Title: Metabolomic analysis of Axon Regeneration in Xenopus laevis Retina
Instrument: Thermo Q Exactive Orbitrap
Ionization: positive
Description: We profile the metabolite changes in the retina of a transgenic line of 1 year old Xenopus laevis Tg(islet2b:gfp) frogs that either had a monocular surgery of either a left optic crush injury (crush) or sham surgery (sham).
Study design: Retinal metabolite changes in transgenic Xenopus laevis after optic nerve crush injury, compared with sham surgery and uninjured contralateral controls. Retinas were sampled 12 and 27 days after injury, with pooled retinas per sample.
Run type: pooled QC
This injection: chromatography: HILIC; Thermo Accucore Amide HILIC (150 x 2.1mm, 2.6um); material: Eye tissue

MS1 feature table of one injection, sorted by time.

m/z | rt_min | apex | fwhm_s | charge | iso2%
346.2206 | 2.76 | 4.9e4 | 6 | - | -
209.2003 | 2.76 | 4.8e4 | 6 | - | -
188.1637 | 2.76 | 4.6e4 | 6 | - | -
176.9991 | 2.76 | 4.5e4 | 9 | - | -
313.1970 | 2.76 | 4.5e4 | 6 | - | -
156.1376 | 2.76 | 4.4e4 | 6 | - | -
204.1738 | 2.76 | 4.3e4 | 15 | - | -
368.2875 | 2.76 | 4.3e4 | 6 | - | -
190.1582 | 2.76 | 4.2e4 | 6 | - | -
336.2726 | 2.76 | 4.1e4 | 6 | - | -
207.1847 | 2.76 | 4.1e4 | 6 | - | -
271.3177 | 2.76 | 4.0e4 | 6 | - | -
138.0907 | 2.76 | 4.0e4 | 6 | - | -
270.1837 | 2.76 | 3.9e4 | 5 | - | -
196.1436 | 2.76 | 3.9e4 | 6 | - | -
284.3425 | 2.76 | 3.9e4 | 9 | - | -
123.0550 | 2.76 | 3.9e4 | 25 | - | -
206.1014 | 2.76 | 3.8e4 | 6 | - | -
332.3399 | 2.76 | 3.8e4 | 8 | - | -
168.1569 | 2.76 | 3.7e4 | 6 | - | -
321.2966 | 2.76 | 3.6e4 | 7 | - | -
360.2878 | 2.76 | 3.6e4 | 6 | - | -
172.9791 | 2.76 | 3.6e4 | 7 | - | -
144.1378 | 2.76 | 3.5e4 | 6 | - | -
390.3347 | 2.76 | 3.4e4 | 7 | - | -
134.0958 | 2.76 | 3.4e4 | 7 | - | -
281.0992 | 2.76 | 3.4e4 | 6 | - | -
143.1173 | 2.76 | 3.3e4 | 8 | - | -
218.1071 | 2.76 | 3.3e4 | 6 | - | -
320.2240 | 2.76 | 3.3e4 | 7 | - | -
740.4607 | 2.76 | 3.2e4 | 15 | - | -
169.1594 | 2.76 | 3.1e4 | 7 | - | -
155.0688 | 2.76 | 3.1e4 | 8 | - | -
137.0405 | 2.76 | 3.0e4 | 5 | - | -
120.0805 | 2.76 | 3.0e4 | 7 | - | -
167.0920 | 2.76 | 3.0e4 | 6 | - | -
254.1526 | 2.76 | 2.9e4 | 9 | - | -
87.0920 | 2.82 | 1.5e5 | 3 | - | -
79.9900 | 2.86 | 3.4e5 | 3 | - | -
69.0452 | 2.86 | 2.1e5 | 3 | - | -
104.1051 | 2.86 | 8.6e4 | 8 | - | -
453.2073 | 2.86 | 7.6e4 | 5 | - | -
104.1085 | 2.86 | 4.2e4 | 8 | - | -
541.2595 | 2.86 | 3.5e4 | 5 | - | -
155.1438 | 2.87 | 7.1e4 | 9 | - | -
119.1176 | 2.87 | 6.4e4 | 9 | - | -
277.1036 | 2.87 | 5.6e4 | 9 | - | -
175.0009 | 2.89 | 2.4e5 | 7 | - | -
210.1340 | 2.89 | 8.5e4 | 4 | - | -
137.0476 | 2.89 | 7.1e4 | 3 | - | -
106.0651 | 2.93 | 8.7e4 | 5 | - | -
108.0807 | 2.93 | 3.0e4 | 8 | - | -
79.9901 | 2.95 | 2.3e5 | 7 | - | -
195.0981 | 2.95 | 8.2e4 | 10 | - | -
641.3636 | 2.95 | 3.8e4 | 7 | - | -
273.0831 | 2.97 | 8.1e4 | 17 | - | -
217.1037 | 2.98 | 2.7e5 | 14 | - | -
273.1659 | 2.98 | 1.2e5 | 14 | - | -
200.0535 | 2.98 | 9.7e4 | 10 | - | -
215.1245 | 2.98 | 6.9e4 | 8 | - | -
346.3088 | 3.01 | 3.3e5 | 17 | - | -
250.1036 | 3.01 | 2.8e5 | 10 | - | -
318.2777 | 3.01 | 1.7e5 | 17 | - | -
270.3142 | 3.01 | 1.3e5 | 12 | - | -
169.1692 | 3.01 | 1.3e5 | 11 | - | -
242.2831 | 3.01 | 1.2e5 | 14 | - | -
285.3266 | 3.01 | 1.1e5 | 7 | - | -
190.1582 | 3.01 | 6.7e4 | 15 | - | -
302.1094 | 3.01 | 4.9e4 | 7 | - | -
183.1849 | 3.01 | 4.8e4 | 10 | - | -
814.5346 | 3.01 | 4.7e4 | 13 | - | -
110.0712 | 3.01 | 4.7e4 | 25 | - | -
351.1994 | 3.01 | 4.7e4 | 10 | - | -
222.1843 | 3.01 | 4.5e4 | 8 | - | -
75.0938 | 3.01 | 4.4e4 | 16 | - | -
790.5349 | 3.03 | 3.9e5 | 7 | 1 | -
139.1224 | 3.03 | 3.8e5 | 9 | 1 | -
288.2883 | 3.03 | 3.5e5 | 11 | 1 | -
360.2363 | 3.03 | 2.3e5 | 9 | - | -
402.3560 | 3.03 | 1.9e5 | 13 | - | -
296.2419 | 3.03 | 1.7e5 | 13 | - | -
227.1532 | 3.03 | 1.5e5 | 15 | - | -
428.3716 | 3.03 | 1.4e5 | 12 | - | -
244.2261 | 3.03 | 1.3e5 | 10 | - | -
564.3566 | 3.03 | 1.2e5 | 12 | - | -
111.0552 | 3.03 | 1.2e5 | 11 | - | -
369.3823 | 3.03 | 1.2e5 | 13 | - | -
338.2592 | 3.03 | 1.1e5 | 12 | - | -
200.2364 | 3.03 | 1.1e5 | 14 | - | -
430.3872 | 3.03 | 1.1e5 | 11 | - | -
244.2625 | 3.03 | 1.0e5 | 10 | - | -
635.3642 | 3.03 | 9.9e4 | 12 | - | -
444.3299 | 3.03 | 9.8e4 | 11 | - | -
528.3272 | 3.03 | 8.9e4 | 8 | - | -
762.5038 | 3.03 | 8.6e4 | 10 | 1 | -
774.5402 | 3.03 | 8.6e4 | 10 | - | -
522.3171 | 3.03 | 8.4e4 | 12 | - | -
91.0542 | 3.03 | 7.7e4 | 13 | - | -
768.5513 | 3.03 | 7.5e4 | 11 | - | -
332.2699 | 3.03 | 7.1e4 | 9 | - | -
71.0819 | 3.03 | 7.0e4 | 14 | - | -
314.3401 | 3.03 | 7.0e4 | 12 | - | -
95.0587 | 3.03 | 6.6e4 | 10 | - | -
192.1223 | 3.03 | 6.4e4 | 14 | - | -
812.5196 | 3.03 | 6.1e4 | 14 | 1 | -
362.3036 | 3.03 | 6.0e4 | 14 | - | -
376.3556 | 3.03 | 5.9e4 | 10 | - | -
408.2431 | 3.03 | 5.4e4 | 5 | - | -
196.1436 | 3.03 | 4.9e4 | 13 | - | -
242.1528 | 3.03 | 4.9e4 | 6 | - | -
810.5033 | 3.03 | 4.8e4 | 10 | - | -
214.2520 | 3.03 | 4.6e4 | 14 | - | -
776.5558 | 3.03 | 4.6e4 | 6 | - | -
113.0708 | 3.03 | 4.6e4 | 11 | - | -
217.0767 | 3.03 | 4.5e4 | 10 | - | -
374.3248 | 3.03 | 4.4e4 | 6 | - | -
203.1535 | 3.03 | 4.1e4 | 9 | - | -
167.0687 | 3.03 | 3.9e4 | 12 | - | -
133.0756 | 3.05 | 4.3e5 | 7 | - | -
313.3198 | 3.05 | 4.2e5 | 9 | 1 | -
258.2780 | 3.05 | 4.1e5 | 7 | 1 | -
272.2571 | 3.05 | 3.8e5 | 11 | 1 | -
432.2784 | 3.05 | 3.7e5 | 11 | - | -
198.0969 | 3.05 | 3.7e5 | 7 | - | -
314.3039 | 3.05 | 3.4e5 | 10 | 1 | -
180.0582 | 3.05 | 3.3e5 | 9 | - | -
285.2888 | 3.05 | 3.2e5 | 32 | 1 | -
251.1842 | 3.05 | 2.9e5 | 38 | 1 | -
599.3875 | 3.05 | 2.8e5 | 10 | 1 | -
230.2469 | 3.05 | 2.7e5 | 9 | 1 | -
308.2417 | 3.05 | 2.5e5 | 15 | 1 | -
268.2106 | 3.05 | 2.5e5 | 8 | - | -
196.2052 | 3.05 | 2.4e5 | 10 | - | -
328.2314 | 3.05 | 2.2e5 | 10 | - | -
460.2672 | 3.05 | 2.1e5 | 9 | 1 | -
155.1537 | 3.05 | 2.1e5 | 28 | - | -
368.4234 | 3.05 | 2.0e5 | 11 | 1 | -
378.1964 | 3.05 | 2.0e5 | 9 | 1 | -
239.1478 | 3.05 | 2.0e5 | 7 | - | -
193.1328 | 3.05 | 1.9e5 | 9 | - | -
532.3821 | 3.05 | 1.8e5 | 11 | 1 | -
233.1738 | 3.05 | 1.8e5 | 20 | - | -
488.3559 | 3.05 | 1.7e5 | 13 | 1 | -
243.1482 | 3.05 | 1.7e5 | 24 | - | -
864.5500 | 3.05 | 1.7e5 | 10 | 1 | -
212.1425 | 3.05 | 1.7e5 | 16 | - | -
372.2575 | 3.05 | 1.6e5 | 14 | - | -
138.0423 | 3.05 | 1.6e5 | 15 | - | -
312.3610 | 3.05 | 1.5e5 | 14 | - | -
748.5245 | 3.05 | 1.5e5 | 7 | 1 | -
766.5356 | 3.05 | 1.4e5 | 7 | 1 | -
316.3196 | 3.05 | 1.4e5 | 11 | - | -
564.8875 | 3.05 | 1.3e5 | 9 | - | -
866.5665 | 3.05 | 1.3e5 | 11 | 1 | -
173.1066 | 3.05 | 1.3e5 | 6 | - | -
270.2780 | 3.05 | 1.3e5 | 13 | - | -
199.0004 | 3.05 | 1.3e5 | 5 | - | -
366.2905 | 3.05 | 1.3e5 | 14 | - | -
578.9030 | 3.05 | 1.3e5 | 4 | - | -
198.1269 | 3.05 | 1.2e5 | 10 | - | -
197.1641 | 3.05 | 1.2e5 | 13 | - | -
252.1430 | 3.05 | 1.1e5 | 13 | - | -
432.2362 | 3.05 | 1.1e5 | 9 | - | -
312.2882 | 3.05 | 1.1e5 | 15 | - | -
220.0894 | 3.05 | 1.1e5 | 10 | - | -
277.0764 | 3.05 | 1.1e5 | 11 | - | -
142.1222 | 3.05 | 1.0e5 | 28 | - | -
123.0550 | 3.05 | 9.8e4 | 37 | - | -
788.5193 | 3.05 | 9.8e4 | 7 | - | -
452.2655 | 3.05 | 9.6e4 | 13 | - | -
334.2856 | 3.05 | 9.6e4 | 14 | - | -
344.2415 | 3.05 | 9.5e4 | 9 | - | -
179.0630 | 3.05 | 9.0e4 | 9 | - | -
224.1847 | 3.05 | 8.5e4 | 12 | - | -
199.1797 | 3.05 | 8.3e4 | 8 | - | -
208.1688 | 3.05 | 8.2e4 | 7 | - | -
190.0855 | 3.05 | 8.2e4 | 5 | - | -
378.3020 | 3.05 | 8.1e4 | 10 | - | -
738.5039 | 3.05 | 7.6e4 | 7 | - | -
752.5149 | 3.05 | 7.3e4 | 14 | - | -
294.2263 | 3.05 | 7.2e4 | 95 | - | -
322.2938 | 3.05 | 7.1e4 | 10 | - | -
207.1120 | 3.05 | 6.9e4 | 9 | - | -
146.9797 | 3.05 | 6.7e4 | 18 | - | -
393.2842 | 3.05 | 6.5e4 | 10 | - | -
189.1379 | 3.05 | 6.5e4 | 14 | - | -
514.3133 | 3.05 | 6.4e4 | 9 | - | -
389.2991 | 3.05 | 6.4e4 | 10 | - | -
291.2150 | 3.05 | 6.2e4 | 21 | - | -
336.3093 | 3.05 | 6.2e4 | 15 | - | -
322.1339 | 3.05 | 6.2e4 | 9 | - | -
283.1739 | 3.05 | 6.1e4 | 6 | - | -
274.2729 | 3.05 | 6.0e4 | 16 | - | -
399.2488 | 3.05 | 6.0e4 | 12 | - | -
400.3041 | 3.05 | 5.8e4 | 11 | - | -
295.0871 | 3.05 | 5.8e4 | 6 | - | -
421.3154 | 3.05 | 5.4e4 | 10 | - | -
336.2727 | 3.05 | 5.3e4 | 15 | - | -
203.1382 | 3.05 | 5.1e4 | 9 | - | -
750.5402 | 3.05 | 5.0e4 | 6 | - | -
452.3196 | 3.05 | 4.7e4 | 6 | - | -
155.0687 | 3.05 | 4.5e4 | 8 | - | -
327.2992 | 3.05 | 4.4e4 | 11 | - | -
568.3387 | 3.05 | 4.0e4 | 14 | - | -
278.2315 | 3.07 | 6.8e4 | 13 | - | -
478.2909 | 3.07 | 6.5e4 | 11 | - | -
122.0809 | 3.09 | 2.3e5 | 23 | - | -
100.0870 | 3.09 | 2.3e5 | 5 | - | -
166.0857 | 3.09 | 5.7e4 | 45 | - | -
103.1311 | 3.09 | 4.5e4 | 11 | - | -
106.0862 | 3.11 | 2.0e5 | 16 | - | -
124.0758 | 3.11 | 7.0e4 | 55 | - | -
166.1067 | 3.11 | 3.8e4 | 6 | - | -
907.6001 | 3.13 | 1.8e5 | 24 | - | -
212.2000 | 3.13 | 4.4e4 | 28 | - | -
73.0846 | 3.18 | 3.7e4 | 9 | - | -
89.3934 | 3.20 | 6.7e4 | 9 | - | -
858.5945 | 3.20 | 5.7e4 | 19 | - | -
883.6002 | 3.22 | 9.2e4 | 16 | - | -
81.0444 | 3.24 | 3.9e5 | 9 | - | -
440.2657 | 3.24 | 8.2e4 | 42 | - | -
92.8434 | 3.24 | 7.2e4 | 11 | - | -
83.0563 | 3.26 | 1.7e5 | 8 | - | -
83.0738 | 3.26 | 4.5e4 | 14 | - | -
89.6175 | 3.28 | 4.2e5 | 15 | - | -
830.5664 | 3.28 | 3.8e5 | 19 | 1 | -
784.5836 | 3.28 | 3.4e5 | 16 | - | -
756.5511 | 3.28 | 3.3e5 | 15 | - | -
906.5969 | 3.28 | 3.2e5 | 23 | - | -
792.5873 | 3.28 | 3.1e5 | 15 | 1 | -
787.6013 | 3.28 | 3.0e5 | 14 | - | -
856.5825 | 3.28 | 3.0e5 | 15 | 1 | -
818.6026 | 3.28 | 2.7e5 | 11 | 1 | -
214.1808 | 3.28 | 2.6e5 | 16 | - | -
908.6132 | 3.28 | 2.6e5 | 19 | 1 | 17
186.1481 | 3.28 | 2.5e5 | 23 | - | -
92.7320 | 3.28 | 2.2e5 | 15 | - | -
89.7289 | 3.28 | 2.0e5 | 15 | - | -
828.5505 | 3.28 | 1.7e5 | 16 | 1 | -
790.5714 | 3.28 | 1.6e5 | 15 | - | -
554.2854 | 3.28 | 1.4e5 | 19 | - | -
89.6167 | 3.28 | 1.4e5 | 16 | - | -
826.5348 | 3.28 | 1.3e5 | 23 | 1 | -
209.1640 | 3.28 | 1.2e5 | 27 | - | -
284.3235 | 3.28 | 1.2e5 | 18 | - | -
818.5667 | 3.28 | 1.1e5 | 15 | 1 | -
194.1532 | 3.28 | 1.1e5 | 31 | - | -
97.6173 | 3.28 | 1.1e5 | 16 | - | -
343.2940 | 3.28 | 1.1e5 | 57 | - | -
794.6037 | 3.28 | 1.0e5 | 19 | - | -
89.3935 | 3.28 | 9.4e4 | 10 | - | -
820.5826 | 3.28 | 9.2e4 | 16 | - | -
188.1638 | 3.28 | 8.7e4 | 30 | - | -
371.3253 | 3.28 | 8.5e4 | 14 | - | -
802.5350 | 3.28 | 8.0e4 | 20 | - | -
92.5080 | 3.28 | 7.9e4 | 19 | - | -
86.7269 | 3.28 | 7.9e4 | 13 | - | -
552.3720 | 3.28 | 7.6e4 | 22 | - | -
228.1009 | 3.28 | 7.4e4 | 27 | - | -
92.7311 | 3.28 | 7.1e4 | 14 | - | -
728.5195 | 3.28 | 7.1e4 | 13 | - | -
229.1327 | 3.28 | 7.0e4 | 27 | - | -
766.5720 | 3.28 | 6.8e4 | 11 | - | -
89.7281 | 3.28 | 6.3e4 | 13 | - | -
97.7288 | 3.28 | 5.9e4 | 18 | - | -
227.1204 | 3.28 | 5.3e4 | 13 | - | -
717.5592 | 3.28 | 4.9e4 | 23 | - | -
89.8405 | 3.28 | 4.8e4 | 6 | - | -
196.1518 | 3.28 | 4.6e4 | 11 | - | -
178.1584 | 3.28 | 4.4e4 | 9 | - | -
126.0659 | 3.28 | 3.4e4 | 9 | - | -
778.5351 | 3.30 | 4.1e5 | 15 | 1 | -
200.1653 | 3.30 | 3.7e5 | 27 | - | -
718.5718 | 3.30 | 2.4e5 | 25 | 1 | -
707.5390 | 3.30 | 1.9e5 | 19 | - | -
746.5671 | 3.30 | 1.8e5 | 14 | 1 | -
79.0295 | 3.30 | 1.7e5 | 108 | - | -
754.5351 | 3.30 | 1.6e5 | 11 | 1 | -
100.0870 | 3.30 | 1.4e5 | 6 | - | -
789.6173 | 3.30 | 1.2e5 | 28 | - | -
339.1996 | 3.30 | 1.0e5 | 16 | - | -
764.5561 | 3.30 | 8.0e4 | 15 | - | -
164.0561 | 3.30 | 7.0e4 | 40 | - | -
457.2922 | 3.30 | 6.0e4 | 37 | - | -
718.5357 | 3.30 | 5.8e4 | 15 | - | -
848.6127 | 3.30 | 4.9e4 | 11 | - | -
205.1328 | 3.30 | 4.9e4 | 18 | - | -
164.1428 | 3.30 | 4.5e4 | 16 | - | -
384.3455 | 3.30 | 4.4e4 | 28 | - | -
720.5508 | 3.30 | 4.0e4 | 12 | - | -
96.0576 | 3.32 | 1.4e5 | 27 | - | -
79.0421 | 3.32 | 1.2e5 | 110 | - | -
220.2051 | 3.32 | 1.2e5 | 20 | - | -
107.0604 | 3.32 | 9.5e4 | 28 | - | -
136.0501 | 3.34 | 4.2e5 | 109 | - | -
149.0817 | 3.34 | 1.4e5 | 102 | - | -
134.0807 | 3.34 | 9.0e4 | 17 | - | -
99.0554 | 3.34 | 7.5e4 | 31 | - | -
776.5192 | 3.34 | 4.4e4 | 10 | - | -
91.8622 | 3.37 | 1.2e5 | 22 | - | -
85.0400 | 3.37 | 7.1e4 | 110 | - | -
195.1485 | 3.39 | 2.8e5 | 29 | - | -
184.1689 | 3.39 | 1.0e5 | 23 | - | -
204.1951 | 3.39 | 6.3e4 | 23 | - | -
112.0505 | 3.39 | 5.9e4 | 28 | - | -
732.5850 | 3.39 | 4.6e4 | 10 | - | -
577.4118 | 3.39 | 3.9e4 | 12 | - | -
198.1845 | 3.41 | 1.8e5 | 27 | - | -
100.1103 | 3.41 | 8.1e4 | 24 | - | -
620.3898 | 3.41 | 5.6e4 | 19 | - | -
147.0911 | 3.41 | 4.9e4 | 13 | - | -
134.0727 | 3.41 | 4.3e4 | 12 | - | -
146.1170 | 3.43 | 2.7e5 | 14 | - | -
788.6145 | 3.43 | 2.7e5 | 29 | - | -
101.1074 | 3.43 | 1.0e5 | 27 | - | -
317.2139 | 3.43 | 4.5e4 | 10 | - | -
83.0530 | 3.45 | 1.4e5 | 12 | - | -
203.1828 | 3.47 | 3.1e4 | 9 | - | -
650.4367 | 3.49 | 1.0e5 | 17 | - | -
191.1535 | 3.49 | 7.5e4 | 47 | - | -
183.1486 | 3.49 | 4.0e4 | 6 | - | -
85.0611 | 3.49 | 3.4e4 | 15 | - | -
127.1227 | 3.52 | 1.7e5 | 58 | - | -
648.4210 | 3.52 | 4.8e4 | 15 | - | -
379.1999 | 3.52 | 4.7e4 | 12 | - | -
83.0592 | 3.54 | 4.2e5 | 9 | - | -
244.1897 | 3.54 | 4.2e5 | 10 | 1 | -
426.3559 | 3.54 | 3.2e5 | 9 | 1 | -
88.1124 | 3.54 | 1.8e5 | 55 | - | -
448.3401 | 3.54 | 1.8e5 | 8 | - | -
504.3065 | 3.54 | 1.5e5 | 13 | - | -
472.3401 | 3.54 | 1.4e5 | 10 | - | -
216.1950 | 3.54 | 1.2e5 | 15 | - | -
555.3616 | 3.54 | 1.1e5 | 19 | - | -
548.2726 | 3.54 | 9.7e4 | 18 | - | -
554.3221 | 3.54 | 8.8e4 | 30 | - | -
302.1949 | 3.54 | 7.0e4 | 12 | - | -
180.1376 | 3.54 | 6.7e4 | 27 | - | -
131.5711 | 3.54 | 6.7e4 | 13 | - | -
178.1332 | 3.54 | 6.7e4 | 24 | - | -
564.3561 | 3.54 | 6.0e4 | 9 | - | -
625.3953 | 3.54 | 6.0e4 | 15 | - | -
181.1328 | 3.54 | 5.9e4 | 33 | - | -
259.1431 | 3.54 | 5.9e4 | 10 | - | -
464.3118 | 3.54 | 5.9e4 | 15 | - | -
530.3219 | 3.54 | 5.7e4 | 23 | - | -
243.2058 | 3.54 | 5.1e4 | 14 | - | -
211.1433 | 3.54 | 5.0e4 | 30 | - | -
299.2681 | 3.54 | 4.9e4 | 9 | - | -
910.5537 | 3.54 | 4.8e4 | 18 | - | -
170.1169 | 3.54 | 4.8e4 | 24 | - | -
318.2263 | 3.54 | 4.5e4 | 17 | - | -
155.1173 | 3.56 | 2.3e5 | 57 | - | -
171.1485 | 3.56 | 1.5e5 | 29 | - | -
130.0859 | 3.56 | 1.1e5 | 59 | - | -
400.3405 | 3.56 | 1.1e5 | 23 | - | -
77.0713 | 3.56 | 9.5e4 | 49 | - | -
88.0953 | 3.56 | 7.6e4 | 57 | - | -
524.2749 | 3.56 | 7.3e4 | 10 | - | -
357.3459 | 3.56 | 6.5e4 | 19 | - | -
123.0914 | 3.56 | 3.3e4 | 10 | - | -
74.0980 | 3.58 | 4.5e4 | 10 | - | -
184.0725 | 3.60 | 3.6e5 | 6 | - | -
82.0421 | 3.60 | 9.9e4 | 108 | - | -
883.5284 | 3.60 | 9.4e4 | 35 | - | -
91.8623 | 3.64 | 1.2e5 | 34 | - | -
881.5121 | 3.67 | 3.3e5 | 30 | 1 | -
568.3126 | 3.67 | 2.1e5 | 14 | - | -
125.0707 | 3.67 | 4.3e4 | 12 | - | -
550.3256 | 3.69 | 1.5e5 | 18 | - | -
703.5722 | 3.69 | 1.3e5 | 17 | 1 | -
526.3111 | 3.69 | 1.2e5 | 10 | - | -
278.0660 | 3.69 | 1.0e5 | 19 | - | -
119.1443 | 3.69 | 8.5e4 | 80 | - | -
165.0779 | 3.69 | 7.7e4 | 58 | - | -
303.2906 | 3.69 | 6.5e4 | 23 | - | -
568.2972 | 3.69 | 6.1e4 | 25 | - | -
490.1896 | 3.69 | 5.7e4 | 27 | - | -
87.7100 | 3.69 | 3.8e4 | 12 | - | -
166.1069 | 3.69 | 3.8e4 | 15 | - | -
240.2309 | 3.69 | 3.8e4 | 15 | - | -
480.3065 | 3.71 | 4.1e5 | 28 | 1 | -
908.5396 | 3.71 | 9.4e4 | 26 | - | -
455.2943 | 3.71 | 4.7e4 | 14 | - | -
154.1221 | 3.71 | 2.9e4 | 9 | - | -
478.2909 | 3.73 | 1.4e5 | 35 | - | -
452.2752 | 3.73 | 1.2e5 | 17 | - | -
142.0826 | 3.73 | 1.1e5 | 26 | - | -
569.3629 | 3.73 | 1.0e5 | 15 | - | -
420.1764 | 3.73 | 1.0e5 | 45 | - | -
569.3164 | 3.73 | 9.5e4 | 12 | - | -
180.0583 | 3.73 | 8.9e4 | 24 | - | -
556.3371 | 3.73 | 8.6e4 | 24 | - | -
526.2741 | 3.73 | 7.5e4 | 5 | - | -
256.2260 | 3.73 | 6.4e4 | 20 | - | -
335.2445 | 3.73 | 5.1e4 | 9 | - | -
361.3643 | 3.73 | 4.6e4 | 7 | - | -
549.3721 | 3.73 | 4.5e4 | 10 | - | -
517.3095 | 3.73 | 4.2e4 | 13 | - | -
142.3335 | 3.73 | 3.8e4 | 14 | - | -
